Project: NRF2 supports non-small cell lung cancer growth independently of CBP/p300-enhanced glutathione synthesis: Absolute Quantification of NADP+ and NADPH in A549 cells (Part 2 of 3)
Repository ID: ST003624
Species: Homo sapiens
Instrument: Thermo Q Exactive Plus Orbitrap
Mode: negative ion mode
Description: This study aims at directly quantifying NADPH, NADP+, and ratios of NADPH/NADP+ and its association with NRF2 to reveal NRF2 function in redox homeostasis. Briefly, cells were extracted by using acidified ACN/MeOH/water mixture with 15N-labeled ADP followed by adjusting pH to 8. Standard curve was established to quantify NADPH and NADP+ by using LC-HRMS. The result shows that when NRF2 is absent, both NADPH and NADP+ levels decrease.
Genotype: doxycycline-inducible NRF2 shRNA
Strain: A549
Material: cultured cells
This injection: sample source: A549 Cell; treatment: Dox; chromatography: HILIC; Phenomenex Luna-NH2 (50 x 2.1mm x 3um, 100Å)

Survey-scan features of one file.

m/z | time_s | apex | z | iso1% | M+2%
240.998 | 47 | 8.9e4 | - | - | -
289.036 | 47 | 1.3e5 | - | - | -
83.025 | 47 | 1.1e6 | - | - | -
132.050 | 47 | 3.4e5 | - | - | -
93.046 | 47 | 2.4e5 | - | - | -
127.006 | 47 | 1.7e5 | - | - | -
666.955 | 47 | 1.4e5 | - | - | -
137.036 | 47 | 9.0e4 | - | - | -
305.082 | 48 | 3.1e5 | - | - | -
156.997 | 48 | 1.6e5 | - | - | -
412.946 | 48 | 1.2e5 | - | - | -
214.145 | 48 | 1.1e5 | - | - | -
453.043 | 48 | 8.2e4 | - | - | -
253.021 | 48 | 7.7e4 | - | - | -
105.039 | 48 | 1.2e5 | - | - | -
82.954 | 48 | 7.0e5 | - | - | -
175.996 | 48 | 1.6e5 | - | - | -
95.025 | 48 | 1.1e5 | - | - | -
223.038 | 48 | 9.3e4 | - | - | -
172.081 | 48 | 3.5e5 | - | - | -
166.018 | 49 | 3.7e5 | - | - | -
297.103 | 49 | 2.2e5 | - | - | -
254.091 | 49 | 1.5e5 | - | - | -
532.984 | 49 | 1.3e5 | - | - | -
213.086 | 49 | 1.2e5 | - | - | -
241.217 | 49 | 8.5e4 | - | - | -
330.943 | 49 | 6.8e4 | - | - | -
153.029 | 49 | 2.3e5 | - | - | -
546.975 | 49 | 8.5e4 | - | - | -
576.952 | 49 | 1.2e5 | - | - | -
279.990 | 49 | 1.1e5 | - | - | -
509.969 | 49 | 6.8e4 | - | - | -
688.945 | 50 | 1.4e5 | - | - | -
142.026 | 50 | 1.1e5 | - | - | -
592.926 | 50 | 9.4e4 | - | - | -
754.974 | 50 | 8.5e4 | - | - | -
614.988 | 50 | 8.3e4 | - | - | -
117.002 | 50 | 7.3e4 | - | - | -
82.954 | 50 | 8.0e5 | - | - | -
568.980 | 50 | 1.9e5 | - | - | -
126.997 | 50 | 1.7e5 | - | - | -
305.009 | 50 | 1.3e5 | - | - | -
168.078 | 50 | 1.0e5 | - | - | -
419.978 | 50 | 9.4e4 | - | - | -
184.088 | 50 | 8.9e4 | - | - | -
362.988 | 50 | 8.8e4 | - | - | -
133.051 | 50 | 8.5e4 | - | - | -
200.129 | 50 | 8.5e4 | - | - | -
211.059 | 50 | 7.6e4 | - | - | -
236.166 | 50 | 6.6e4 | - | - | -
99.007 | 50 | 1.4e6 | - | - | -
68.014 | 51 | 1.6e5 | - | - | -
630.961 | 51 | 9.0e4 | - | - | -
117.056 | 51 | 2.4e5 | - | - | -
156.997 | 51 | 1.8e5 | - | - | -
450.981 | 51 | 1.2e5 | - | - | -
256.966 | 51 | 9.3e4 | - | - | -
178.985 | 51 | 6.9e4 | - | - | -
218.964 | 52 | 2.3e5 | - | - | -
325.184 | 52 | 1.4e5 | - | - | -
510.981 | 52 | 1.2e5 | - | - | -
354.016 | 52 | 1.1e5 | - | - | -
385.002 | 52 | 1.1e5 | - | - | -
242.166 | 52 | 9.2e4 | - | - | -
540.913 | 52 | 9.1e4 | - | - | -
591.972 | 52 | 8.3e4 | - | - | -
71.030 | 52 | 7.7e4 | - | - | -
368.977 | 52 | 1.6e5 | - | - | -
494.948 | 52 | 1.2e5 | - | - | -
564.932 | 52 | 8.8e4 | - | - | -
621.002 | 52 | 8.0e4 | - | - | -
516.951 | 52 | 7.7e4 | - | - | -
200.125 | 52 | 6.9e4 | - | - | -
84.951 | 52 | 3.2e5 | - | - | -
280.985 | 52 | 1.3e5 | - | - | -
607.000 | 52 | 7.2e4 | - | - | -
502.948 | 52 | 1.3e5 | - | - | -
241.217 | 52 | 8.2e4 | - | - | -
378.962 | 52 | 7.0e4 | - | - | -
152.003 | 53 | 3.5e5 | - | - | -
225.100 | 53 | 1.1e5 | - | - | -
447.036 | 53 | 9.9e4 | - | - | -
434.948 | 53 | 1.1e5 | - | - | -
141.064 | 53 | 8.8e4 | - | - | -
553.340 | 53 | 7.6e4 | - | - | -
466.954 | 53 | 1.5e5 | - | - | -
158.072 | 53 | 1.0e5 | - | - | -
330.943 | 53 | 9.8e4 | - | - | -
314.970 | 53 | 9.5e4 | - | - | -
383.015 | 53 | 8.6e4 | - | - | -
140.987 | 53 | 7.9e4 | - | - | -
85.005 | 53 | 7.5e4 | - | - | -
561.993 | 53 | 7.3e4 | - | - | -
239.060 | 53 | 6.9e4 | - | - | -
486.976 | 54 | 1.4e5 | - | - | -
144.974 | 54 | 6.8e4 | - | - | -
494.962 | 54 | 1.1e5 | - | - | -
548.958 | 54 | 1.0e5 | - | - | -
141.043 | 54 | 8.3e4 | - | - | -
156.984 | 54 | 2.2e5 | - | - | -
141.054 | 54 | 1.5e5 | - | - | -
140.983 | 54 | 8.5e4 | - | - | -
292.946 | 54 | 8.4e4 | - | - | -
140.964 | 54 | 8.4e4 | - | - | -
64.007 | 54 | 7.7e4 | - | - | -
284.090 | 54 | 6.7e4 | - | - | -
99.007 | 55 | 1.4e6 | - | - | -
126.998 | 55 | 8.9e4 | - | - | -
141.065 | 55 | 8.2e4 | - | - | -
93.035 | 55 | 7.4e4 | - | - | -
233.155 | 55 | 6.9e4 | - | - | -
227.139 | 55 | 6.6e4 | - | - | -
235.182 | 55 | 4.6e5 | - | - | -
216.995 | 55 | 2.4e5 | - | - | -
127.007 | 55 | 1.0e5 | - | - | -
600.927 | 55 | 8.9e4 | - | - | -
91.030 | 55 | 8.3e4 | - | - | -
344.958 | 55 | 5.5e5 | 1 | 11 | -
172.081 | 55 | 4.7e5 | - | - | -
126.997 | 55 | 1.4e5 | - | - | -
216.989 | 55 | 1.2e5 | - | - | -
154.038 | 55 | 1.2e5 | - | - | -
222.000 | 55 | 8.4e4 | - | - | -
287.987 | 55 | 7.8e4 | - | - | -
216.024 | 55 | 7.6e4 | - | - | -
458.910 | 55 | 7.4e4 | - | - | -
116.929 | 55 | 7.2e4 | - | - | -
89.025 | 56 | 1.7e6 | - | - | -
203.023 | 56 | 1.6e5 | - | - | -
145.077 | 56 | 1.0e5 | - | - | -
480.986 | 56 | 8.5e4 | - | - | -
115.040 | 56 | 2.0e5 | - | - | -
576.965 | 56 | 9.5e4 | - | - | -
337.237 | 56 | 8.9e4 | - | - | -
236.185 | 56 | 8.0e4 | - | - | -
212.120 | 56 | 7.3e4 | - | - | -
216.986 | 56 | 6.8e4 | - | - | -
172.081 | 56 | 5.3e5 | - | - | -
216.992 | 56 | 3.4e5 | - | - | -
442.936 | 56 | 2.6e5 | - | - | -
156.984 | 56 | 2.5e5 | - | - | -
311.169 | 56 | 1.9e5 | - | - | -
223.035 | 56 | 9.5e4 | - | - | -
177.023 | 57 | 1.1e5 | - | - | -
376.906 | 57 | 6.7e4 | - | - | -
428.920 | 57 | 6.6e4 | - | - | -
99.007 | 57 | 1.4e6 | - | - | -
268.117 | 57 | 3.0e5 | - | - | -
224.993 | 57 | 1.1e5 | - | - | -
510.923 | 57 | 8.9e4 | - | - | -
136.992 | 57 | 7.8e4 | - | - | -
427.965 | 57 | 7.2e4 | - | - | -
141.023 | 57 | 1.7e6 | - | - | -
254.968 | 57 | 4.8e5 | - | - | -
141.028 | 57 | 3.6e5 | - | - | -
121.030 | 57 | 2.5e5 | - | - | -
172.105 | 57 | 8.7e4 | - | - | -
514.303 | 57 | 8.6e4 | - | - | -
264.954 | 57 | 7.0e4 | - | - | -
305.030 | 57 | 1.4e5 | - | - | -
223.031 | 58 | 1.9e5 | - | - | -
352.946 | 58 | 7.7e4 | - | - | -
100.010 | 58 | 7.4e4 | - | - | -
129.031 | 58 | 7.4e4 | - | - | -
220.996 | 58 | 9.4e5 | - | - | -
412.958 | 58 | 1.2e5 | - | - | -
216.989 | 58 | 1.0e5 | - | - | -
224.120 | 58 | 1.0e5 | - | - | -
199.988 | 58 | 7.8e4 | - | - | -
235.954 | 58 | 7.8e4 | - | - | -
474.941 | 58 | 6.8e4 | - | - | -
374.993 | 58 | 3.8e5 | - | - | -
208.096 | 58 | 3.4e5 | - | - | -
235.084 | 58 | 3.0e5 | - | - | -
384.951 | 58 | 1.6e5 | - | - | -
318.922 | 58 | 1.1e5 | - | - | -
63.993 | 58 | 8.2e4 | - | - | -
82.003 | 58 | 8.0e4 | - | - | -
622.916 | 58 | 7.8e4 | - | - | -
94.981 | 59 | 7.8e5 | - | - | -
262.955 | 59 | 7.3e5 | - | - | -
360.933 | 59 | 3.1e5 | - | - | -
143.991 | 59 | 2.0e5 | - | - | -
436.976 | 59 | 1.8e5 | - | - | -
274.060 | 59 | 7.9e4 | - | - | -
541.339 | 59 | 7.7e4 | - | - | -
169.012 | 59 | 7.6e4 | - | - | -
546.974 | 59 | 7.4e4 | - | - | -
350.120 | 59 | 7.1e4 | - | - | -
553.339 | 59 | 6.9e4 | - | - | -
458.909 | 59 | 6.7e4 | - | - | -
281.249 | 59 | 1.1e5 | - | - | -
184.088 | 59 | 1.1e5 | - | - | -
482.928 | 59 | 9.1e4 | - | - | -
137.937 | 59 | 7.1e4 | - | - | -
253.075 | 59 | 7.0e4 | - | - | -
172.098 | 59 | 2.0e5 | - | - | -
518.980 | 59 | 1.2e5 | - | - | -
217.017 | 59 | 1.1e5 | - | - | -
400.925 | 59 | 9.6e4 | - | - | -
174.060 | 59 | 7.9e4 | - | - | -
140.984 | 59 | 7.5e4 | - | - | -
494.302 | 59 | 7.4e4 | - | - | -
270.935 | 59 | 7.4e4 | - | - | -
234.976 | 59 | 7.0e4 | - | - | -
201.026 | 60 | 9.4e5 | - | - | -
170.073 | 60 | 4.8e5 | 1 | 14 | -
173.958 | 60 | 4.1e5 | 1 | 15 | -
294.961 | 60 | 3.4e5 | - | - | -
217.014 | 60 | 3.1e5 | - | - | -
278.929 | 60 | 2.6e5 | - | - | -
256.237 | 60 | 2.6e5 | - | - | -
156.998 | 60 | 2.1e5 | - | - | -
141.034 | 60 | 1.8e5 | - | - | -
503.006 | 60 | 1.1e5 | - | - | -
301.096 | 60 | 1.1e5 | - | - | -
138.988 | 60 | 1.1e5 | - | - | -
78.966 | 60 | 9.3e4 | - | - | -
316.978 | 60 | 8.8e4 | - | - | -
211.065 | 60 | 6.6e4 | - | - | -
155.947 | 60 | 5.9e5 | 1 | 16 | -
76.970 | 60 | 3.1e5 | - | - | -
200.129 | 60 | 1.3e5 | - | - | -
131.062 | 60 | 1.5e5 | - | - | -
233.979 | 60 | 1.1e5 | - | - | -
162.940 | 60 | 7.2e4 | - | - | -
99.007 | 61 | 1.6e6 | - | - | -
68.996 | 61 | 1.4e5 | - | - | -
60.020 | 61 | 8.2e4 | - | - | -
286.081 | 61 | 6.9e4 | - | - | -
255.233 | 61 | 1.4e6 | - | - | -
314.980 | 61 | 1.2e6 | - | - | -
201.123 | 61 | 9.1e5 | 1 | 8 | -
232.979 | 61 | 8.8e5 | - | - | -
196.984 | 61 | 5.1e5 | - | - | -
219.007 | 61 | 4.8e5 | 1 | 10 | -
136.937 | 61 | 4.5e5 | - | - | -
156.945 | 61 | 4.5e5 | - | - | -
126.906 | 61 | 3.4e5 | - | - | -
156.984 | 61 | 2.2e5 | - | - | -
187.107 | 61 | 2.1e5 | - | - | -
156.985 | 61 | 1.8e5 | - | - | -
157.054 | 61 | 1.1e5 | - | - | -
400.982 | 61 | 9.4e4 | - | - | -
129.046 | 61 | 9.0e4 | - | - | -
385.008 | 61 | 8.1e4 | - | - | -
168.103 | 61 | 7.6e4 | - | - | -
240.151 | 61 | 6.8e4 | - | - | -
300.107 | 61 | 6.6e4 | - | - | -
283.265 | 61 | 1.4e6 | 1 | 22 | -
132.982 | 61 | 5.6e5 | - | - | -
96.977 | 61 | 5.5e5 | - | - | -
125.097 | 61 | 3.9e5 | - | - | -
268.182 | 61 | 2.9e5 | - | - | -
262.990 | 61 | 2.1e5 | - | - | -
318.980 | 61 | 1.5e5 | - | - | -
249.977 | 61 | 8.9e4 | - | - | -
197.038 | 61 | 7.2e4 | - | - | -
177.964 | 61 | 7.0e4 | - | - | -
123.057 | 61 | 6.8e4 | - | - | -
293.002 | 61 | 9.2e4 | - | - | -
219.999 | 61 | 7.7e4 | - | - | -
186.104 | 62 | 1.6e6 | - | - | -
215.138 | 62 | 6.7e5 | - | - | -
76.970 | 62 | 2.9e5 | - | - | -
158.995 | 62 | 2.5e5 | - | - | -
108.007 | 62 | 2.2e5 | - | - | -
286.974 | 62 | 2.2e5 | - | - | -
303.006 | 62 | 1.9e5 | - | - | -
157.064 | 62 | 1.5e5 | - | - | -
241.146 | 62 | 1.2e5 | - | - | -
248.940 | 62 | 1.2e5 | - | - | -
250.992 | 62 | 1.1e5 | - | - | -
330.956 | 62 | 7.2e4 | - | - | -
194.940 | 62 | 7.1e4 | - | - | -
234.922 | 62 | 7.0e4 | - | - | -
280.945 | 62 | 7.0e4 | - | - | -
141.025 | 62 | 1.1e6 | - | - | -
226.135 | 62 | 3.9e5 | - | - | -
174.095 | 62 | 3.8e5 | - | - | -
421.002 | 62 | 2.6e5 | - | - | -
254.961 | 62 | 2.2e5 | - | - | -
302.948 | 62 | 1.9e5 | - | - | -
213.056 | 62 | 1.8e5 | - | - | -
301.167 | 62 | 1.8e5 | - | - | -
228.151 | 62 | 1.6e5 | - | - | -
105.046 | 62 | 1.6e5 | - | - | -
354.973 | 62 | 1.4e5 | - | - | -
315.983 | 62 | 1.1e5 | - | - | -
358.243 | 62 | 8.7e4 | - | - | -
376.985 | 62 | 8.0e4 | - | - | -
142.124 | 62 | 7.4e4 | - | - | -
99.007 | 62 | 1.6e6 | - | - | -
143.021 | 62 | 1.5e6 | - | - | -
220.945 | 62 | 3.5e5 | - | - | -
264.971 | 62 | 2.8e5 | - | - | -
338.999 | 62 | 2.6e5 | - | - | -
221.002 | 62 | 2.6e5 | - | - | -
279.008 | 62 | 8.0e4 | - | - | -
284.091 | 62 | 6.7e4 | - | - | -
204.971 | 63 | 4.5e5 | - | - | -
174.002 | 63 | 2.9e5 | - | - | -
61.020 | 63 | 8.1e4 | - | - | -
244.963 | 63 | 7.3e4 | - | - | -
158.989 | 63 | 1.8e6 | - | - | -
253.031 | 63 | 3.2e5 | - | - | -
199.171 | 63 | 1.3e5 | - | - | -
235.018 | 63 | 1.3e5 | - | - | -
236.919 | 63 | 1.2e5 | - | - | -
269.005 | 63 | 9.8e4 | - | - | -
265.996 | 63 | 9.7e4 | - | - | -
294.981 | 63 | 9.3e4 | - | - | -
260.995 | 63 | 9.0e4 | - | - | -
162.961 | 63 | 8.8e4 | - | - | -
178.985 | 63 | 8.4e4 | - | - | -
204.913 | 63 | 7.5e4 | - | - | -
241.218 | 63 | 7.1e4 | - | - | -
260.937 | 63 | 6.7e4 | - | - | -
92.928 | 64 | 6.8e5 | - | - | -
183.993 | 64 | 3.2e5 | - | - | -
113.022 | 64 | 2.6e5 | - | - | -
236.976 | 64 | 1.3e5 | - | - | -
141.034 | 64 | 1.1e5 | - | - | -
288.990 | 64 | 7.7e4 | - | - | -
178.934 | 64 | 7.0e4 | - | - | -
172.081 | 64 | 5.0e5 | - | - | -
176.929 | 64 | 1.6e5 | - | - | -
285.994 | 64 | 7.9e4 | - | - | -
272.970 | 64 | 6.6e4 | - | - | -
173.086 | 64 | 7.9e5 | - | - | -
130.051 | 64 | 6.6e5 | - | - | -
210.039 | 64 | 3.4e5 | - | - | -
256.996 | 64 | 2.4e5 | - | - | -
103.040 | 64 | 1.6e5 | - | - | -
382.968 | 64 | 1.4e5 | - | - | -
254.942 | 64 | 1.4e5 | - | - | -
329.017 | 64 | 1.2e5 | - | - | -
126.997 | 64 | 1.2e5 | - | - | -
121.944 | 64 | 1.1e5 | - | - | -
226.013 | 64 | 8.1e4 | - | - | -
336.945 | 64 | 8.0e4 | - | - | -
378.991 | 64 | 8.0e4 | - | - | -
214.145 | 64 | 7.4e4 | - | - | -
240.965 | 64 | 7.1e4 | - | - | -
247.014 | 65 | 7.5e5 | - | - | -
172.082 | 65 | 4.8e5 | - | - | -
187.002 | 65 | 4.1e5 | - | - | -
129.017 | 65 | 3.3e5 | - | - | -
201.038 | 65 | 2.8e5 | - | - | -
238.911 | 65 | 1.7e5 | - | - | -
172.101 | 65 | 1.1e5 | - | - | -
320.971 | 65 | 1.0e5 | - | - | -
61.021 | 65 | 9.0e4 | - | - | -
294.935 | 65 | 7.6e4 | - | - | -
211.020 | 65 | 1.4e5 | - | - | -
222.937 | 65 | 1.4e5 | - | - | -
180.926 | 65 | 8.5e4 | - | - | -
198.976 | 65 | 3.6e5 | - | - | -
119.947 | 65 | 3.5e5 | - | - | -
280.978 | 65 | 1.9e5 | - | - | -
150.018 | 65 | 1.3e5 | - | - | -
196.900 | 65 | 1.2e5 | - | - | -
262.929 | 65 | 7.5e4 | - | - | -
157.060 | 66 | 7.4e5 | - | - | -
146.966 | 66 | 5.1e5 | - | - | -
274.962 | 66 | 4.4e5 | - | - | -
262.120 | 66 | 2.8e5 | 1 | 25 | -
300.965 | 66 | 2.0e5 | - | - | -
356.965 | 66 | 1.7e5 | - | - | -
233.924 | 66 | 1.3e5 | - | - | -
296.952 | 66 | 1.2e5 | - | - | -
117.976 | 66 | 1.1e5 | - | - | -
292.892 | 66 | 9.6e4 | - | - | -
213.013 | 66 | 9.1e4 | - | - | -
239.015 | 66 | 8.9e4 | - | - | -
372.939 | 66 | 8.9e4 | - | - | -
278.961 | 66 | 8.3e4 | - | - | -
282.976 | 66 | 8.2e4 | - | - | -
196.023 | 66 | 8.1e4 | - | - | -
83.963 | 66 | 7.7e4 | - | - | -
84.991 | 66 | 7.6e4 | - | - | -
254.885 | 66 | 7.3e4 | - | - | -
234.981 | 66 | 7.2e4 | - | - | -
358.962 | 66 | 6.8e4 | - | - | -
135.971 | 66 | 9.4e5 | - | - | -
232.925 | 66 | 8.2e5 | - | - | -
87.009 | 66 | 5.0e5 | - | - | -
286.912 | 66 | 4.0e5 | - | - | -
198.104 | 66 | 2.2e5 | - | - | -
238.969 | 66 | 2.1e5 | - | - | -
235.954 | 66 | 1.4e5 | - | - | -
290.936 | 66 | 9.4e4 | - | - | -
234.922 | 66 | 8.7e4 | - | - | -
268.901 | 66 | 8.2e4 | - | - | -
157.012 | 66 | 6.1e5 | - | - | -
71.014 | 66 | 2.9e5 | - | - | -
148.981 | 66 | 2.6e5 | - | - | -
276.959 | 66 | 1.3e5 | - | - | -
118.970 | 66 | 1.3e6 | - | - | -
134.895 | 66 | 8.7e5 | - | - | -
